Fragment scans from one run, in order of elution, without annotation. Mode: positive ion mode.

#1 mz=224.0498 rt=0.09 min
1. 119.927: 32
2. 142.132: 25
3. 224.050: 1000

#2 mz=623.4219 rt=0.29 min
1. 114.091: 187
2. 115.095: 11
3. 158.117: 649
4. 159.121: 62
5. 289.212: 1000
6. 290.215: 182
7. 291.217: 12

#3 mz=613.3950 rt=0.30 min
1. 114.092: 423
2. 115.095: 22
3. 158.117: 1000
4. 159.121: 79
5. 289.212: 281
6. 290.215: 40

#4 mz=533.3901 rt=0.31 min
1. 114.092: 1000
2. 115.095: 67
3. 158.117: 544
4. 159.121: 46
5. 245.186: 400
6. 246.189: 57
7. 289.212: 824
8. 290.215: 144

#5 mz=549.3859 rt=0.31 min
1. 114.092: 310
2. 115.095: 25
3. 158.117: 821
4. 159.121: 87
5. 289.212: 1000
6. 290.215: 199
7. 291.217: 19

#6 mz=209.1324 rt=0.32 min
1. 83.050: 93
2. 111.044: 183
3. 114.092: 1000
4. 129.055: 120
5. 155.070: 222
6. 158.117: 271
7. 173.081: 560
8. 175.086: 196
9. 192.077: 99
10. 193.097: 285

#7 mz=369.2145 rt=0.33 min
1. 114.092: 166
2. 158.117: 348
3. 176.128: 815
4. 194.094: 115
5. 202.144: 258
6. 238.120: 1000
7. 239.123: 129
8. 240.117: 282
9. 289.212: 285
10. 369.215: 173

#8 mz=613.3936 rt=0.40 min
1. 114.092: 232
2. 115.095: 14
3. 158.117: 775
4. 159.121: 57
5. 289.212: 1000
6. 290.215: 145
7. 291.216: 10

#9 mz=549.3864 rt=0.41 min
1. 114.092: 285
2. 115.096: 36
3. 158.117: 799
4. 159.123: 84
5. 261.180: 60
6. 262.186: 17
7. 288.232: 18
8. 289.181: 55
9. 289.211: 1000
10. 290.220: 177

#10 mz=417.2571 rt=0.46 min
1. 111.045: 59
2. 114.091: 523
3. 115.096: 35
4. 155.072: 48
5. 158.117: 1000
6. 159.123: 106
7. 167.123: 69
8. 173.081: 427
9. 174.087: 44
10. 417.258: 382

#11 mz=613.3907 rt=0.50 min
1. 114.092: 292
2. 115.096: 15
3. 158.117: 854
4. 159.121: 65
5. 289.166: 34
6. 289.181: 39
7. 289.212: 1000
8. 290.215: 137

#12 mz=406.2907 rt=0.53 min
1. 114.092: 271
2. 115.096: 22
3. 158.117: 768
4. 159.121: 66
5. 289.181: 49
6. 289.212: 1000
7. 290.215: 162
8. 291.220: 15

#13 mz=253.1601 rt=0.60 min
1. 89.061: 109
2. 107.072: 82
3. 114.092: 1000
4. 149.071: 634
5. 155.070: 226
6. 158.117: 547
7. 175.087: 85
8. 193.097: 278
9. 219.112: 198
10. 237.127: 114

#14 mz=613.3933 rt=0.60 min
1. 114.092: 250
2. 129.895: 15
3. 158.117: 962
4. 159.122: 39
5. 289.212: 1000
6. 290.216: 138
7. 295.339: 17
8. 344.106: 17
9. 443.299: 17
10. 444.240: 16

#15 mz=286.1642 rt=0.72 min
1. 100.077: 33
2. 112.077: 108
3. 114.092: 1000
4. 115.096: 35
5. 156.104: 103
6. 156.177: 213
7. 158.120: 159
8. 173.082: 36
9. 185.167: 58
10. 263.908: 161

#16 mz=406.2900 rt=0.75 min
1. 114.092: 264
2. 115.096: 18
3. 158.117: 766
4. 159.123: 76
5. 289.181: 47
6. 289.212: 1000
7. 290.215: 198
8. 291.221: 18

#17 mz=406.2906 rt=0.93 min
1. 75.086: 12
2. 114.092: 280
3. 122.085: 17
4. 158.117: 801
5. 159.123: 67
6. 263.027: 57
7. 289.181: 50
8. 289.212: 1000
9. 290.215: 193
10. 335.048: 48

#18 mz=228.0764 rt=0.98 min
1. 114.092: 1000
2. 115.096: 46
3. 133.036: 92
4. 142.039: 942
5. 149.073: 102
6. 151.045: 191
7. 192.078: 72
8. 220.066: 107
9. 222.058: 49
10. 228.076: 295

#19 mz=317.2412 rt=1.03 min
1. 102.092: 36
2. 114.092: 653
3. 115.096: 35
4. 123.093: 44
5. 142.123: 210
6. 158.117: 1000
7. 159.123: 110
8. 186.149: 417
9. 216.126: 54
10. 255.083: 47

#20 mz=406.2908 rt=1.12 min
1. 100.983: 18
2. 114.092: 247
3. 155.071: 25
4. 158.118: 727
5. 159.122: 56
6. 238.766: 21
7. 274.095: 18
8. 289.212: 1000
9. 290.214: 175
10. 297.751: 19

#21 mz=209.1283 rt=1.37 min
1. 149.073: 136
2. 149.110: 474
3. 150.093: 222
4. 165.105: 167
5. 191.085: 196
6. 191.121: 1000
7. 192.081: 179
8. 192.124: 155
9. 203.942: 126
10. 209.132: 553

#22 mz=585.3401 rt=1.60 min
1. 114.092: 364
2. 123.092: 96
3. 158.118: 1000
4. 159.121: 109
5. 193.097: 188
6. 219.076: 301
7. 220.083: 53
8. 341.160: 380
9. 342.164: 82
10. 585.338: 306

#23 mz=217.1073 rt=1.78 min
1. 83.050: 143
2. 101.060: 96
3. 111.044: 371
4. 114.092: 343
5. 129.055: 153
6. 155.070: 1000
7. 156.076: 98
8. 173.081: 442
9. 191.081: 103
10. 217.110: 652

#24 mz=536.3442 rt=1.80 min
1. 114.092: 385
2. 158.117: 1000
3. 159.123: 89
4. 219.076: 892
5. 220.083: 103
6. 245.189: 96
7. 292.165: 313
8. 293.171: 60
9. 299.066: 34
10. 536.344: 425

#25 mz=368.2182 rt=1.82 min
1. 114.092: 1000
2. 115.096: 75
3. 133.938: 15
4. 158.117: 195
5. 175.089: 19
6. 176.131: 58
7. 193.100: 102
8. 237.127: 79
9. 304.882: 15
10. 368.218: 615

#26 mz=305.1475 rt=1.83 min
1. 100.077: 291
2. 114.091: 605
3. 130.088: 199
4. 145.075: 196
5. 158.117: 399
6. 173.083: 198
7. 174.113: 424
8. 189.064: 70
9. 202.144: 1000
10. 203.149: 97

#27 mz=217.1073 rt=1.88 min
1. 83.050: 145
2. 101.060: 74
3. 111.044: 317
4. 114.092: 291
5. 129.055: 141
6. 149.071: 130
7. 155.070: 1000
8. 156.074: 96
9. 173.081: 308
10. 217.110: 591

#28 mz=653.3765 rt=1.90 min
1. 114.092: 386
2. 155.070: 100
3. 158.117: 1000
4. 159.121: 97
5. 173.083: 39
6. 175.086: 270
7. 176.092: 42
8. 193.100: 48
9. 409.202: 41
10. 653.375: 293

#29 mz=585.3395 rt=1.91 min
1. 114.092: 356
2. 123.092: 85
3. 149.071: 76
4. 158.117: 1000
5. 193.097: 220
6. 219.076: 256
7. 305.147: 641
8. 341.160: 361
9. 342.163: 96
10. 585.338: 286

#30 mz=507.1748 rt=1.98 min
1. 114.092: 23
2. 145.019: 30
3. 163.028: 201
4. 181.041: 53
5. 273.064: 1000
6. 274.072: 120
7. 274.094: 38
8. 291.075: 371
9. 292.078: 52
10. 507.174: 23

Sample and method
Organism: Homo sapiens
Acquired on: Q Exactive
Study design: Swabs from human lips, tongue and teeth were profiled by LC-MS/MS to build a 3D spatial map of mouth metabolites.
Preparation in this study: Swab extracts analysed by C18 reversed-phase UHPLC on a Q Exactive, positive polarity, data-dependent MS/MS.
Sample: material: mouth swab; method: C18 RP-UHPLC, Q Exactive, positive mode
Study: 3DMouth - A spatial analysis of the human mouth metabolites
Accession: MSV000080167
